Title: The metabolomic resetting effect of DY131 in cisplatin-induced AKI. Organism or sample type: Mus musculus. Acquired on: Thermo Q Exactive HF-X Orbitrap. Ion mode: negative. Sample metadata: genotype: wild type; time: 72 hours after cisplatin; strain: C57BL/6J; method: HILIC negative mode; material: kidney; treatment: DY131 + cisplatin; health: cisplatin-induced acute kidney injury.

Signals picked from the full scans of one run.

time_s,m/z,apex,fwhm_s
350,125.017,2.4e5,4
350,116.933,1.3e5,26
350,173.056,5.4e4,5
350,228.080,4.1e4,6
350,221.066,3.1e4,28
350,156.066,2.7e4,7
350,235.981,2.3e4,7
350,269.212,1.8e4,26
350,153.029,1.7e4,23
350,306.170,1.1e4,17
351,169.086,2.0e4,11
351,299.259,8.9e3,9
352,187.097,1.9e5,5
352,167.020,1.6e5,5
352,255.109,3.2e4,7
352,83.024,1.7e4,6
352,93.033,1.6e4,10
353,171.102,1.4e5,25
353,419.064,4.2e4,7
353,165.018,2.6e4,4
353,145.049,2.1e4,10
353,217.107,1.6e4,9
353,278.929,1.3e4,11
354,140.028,7.4e4,4
354,156.023,6.5e4,5
354,143.070,4.7e4,24
354,243.091,2.9e4,4
354,272.161,2.1e4,6
354,220.007,1.7e4,16
354,418.067,1.5e4,4
355,241.011,3.5e4,5
355,248.973,1.0e4,9
355,428.071,8.5e3,4
355,328.184,7.8e3,8
356,176.034,5.2e4,18
356,149.044,4.8e4,4
356,104.042,1.5e4,9
356,183.102,9.5e3,9
357,205.082,1.5e5,4
357,117.018,1.0e5,14
